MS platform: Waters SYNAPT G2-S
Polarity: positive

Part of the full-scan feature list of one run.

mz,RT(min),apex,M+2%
197.897,5.10,1.5e2,-
181.984,5.10,1.4e2,-
624.126,5.11,2.8e2,-
195.120,5.11,2.6e2,-
258.882,5.11,2.4e2,-
193.904,5.11,1.2e2,-
617.148,5.11,8.8e1,-
269.914,5.11,8.1e1,-
363.552,5.12,2.2e2,-
219.896,5.12,2.0e2,-
170.095,5.12,1.3e2,-
140.068,5.12,1.3e2,-
218.927,5.12,3.7e2,-
307.859,5.12,1.9e2,-
281.099,5.12,1.2e2,-
273.889,5.12,7.5e1,-
124.957,5.13,2.2e2,-
110.959,5.13,9.1e1,-
140.995,5.13,8.7e1,-
136.061,5.13,5.4e2,-
161.011,5.13,2.4e2,-
100.931,5.13,1.8e2,-
113.940,5.13,1.2e2,-
156.961,5.13,4.6e2,-
137.964,5.13,3.3e2,-
139.962,5.13,1.5e2,-
791.338,5.13,1.5e2,-
188.938,5.13,1.4e2,-
168.951,5.13,8.3e1,-
275.885,5.14,2.5e2,-
169.905,5.14,2.0e2,-
80.944,5.14,1.8e2,-
151.921,5.14,1.6e2,-
207.982,5.14,7.9e1,-
230.889,5.14,3.8e2,-
138.963,5.14,2.7e2,-
114.964,5.14,2.4e2,-
290.855,5.14,1.8e2,-
166.957,5.14,1.7e2,-
97.961,5.14,1.5e2,-
371.538,5.14,1.4e2,-
141.983,5.14,3.7e2,-
214.912,5.14,1.7e2,-
189.935,5.14,1.6e2,-
199.179,5.14,1.2e2,-
263.865,5.14,1.1e2,-
92.966,5.14,8.9e1,-
104.008,5.15,3.4e2,-
301.073,5.15,2.7e2,-
125.985,5.15,2.4e2,-
597.672,5.15,2.0e2,-
141.933,5.15,1.1e2,-
246.860,5.15,4.1e2,-
201.889,5.15,2.4e2,-
144.079,5.15,2.3e2,-
149.022,5.15,1.8e2,-
413.263,5.15,1.6e2,-
165.910,5.15,1.5e2,-
281.096,5.15,1.2e2,-
143.959,5.15,1.2e2,-
118.086,5.16,1.4e2,-
159.056,5.16,1.0e2,-
688.151,5.16,4.4e2,-
116.975,5.16,2.0e2,-
114.970,5.16,2.0e2,-
189.020,5.16,1.6e2,-
112.051,5.16,1.5e2,-
624.630,5.16,1.4e2,-
191.914,5.16,9.6e1,-
179.989,5.18,2.2e2,-
279.861,5.18,1.9e2,-
245.891,5.18,1.9e2,-
71.929,5.18,1.9e2,-
175.919,5.18,1.1e2,-
182.190,5.18,8.5e1,-
348.070,5.18,3.4e2,-
241.882,5.18,3.2e2,-
145.034,5.18,2.3e2,-
191.142,5.18,1.5e2,-
209.979,5.18,1.3e2,-
187.924,5.18,1.2e2,-
110.960,5.18,1.2e2,-
117.960,5.18,1.1e2,-
192.940,5.18,1.0e2,-
158.002,5.18,9.9e1,-
208.941,5.18,6.6e2,-
261.128,5.18,6.0e2,-
193.929,5.18,4.4e2,-
182.960,5.18,3.4e2,-
138.969,5.18,2.1e2,-
156.890,5.18,1.6e2,-
158.096,5.18,1.4e2,-
183.112,5.19,3.7e2,-
624.130,5.19,3.0e2,-
395.672,5.19,3.0e2,-
687.890,5.24,4.1e2,-
241.789,5.25,3.5e2,-
173.011,5.25,3.2e2,-
236.849,5.25,2.7e2,-
186.883,5.25,1.8e2,-
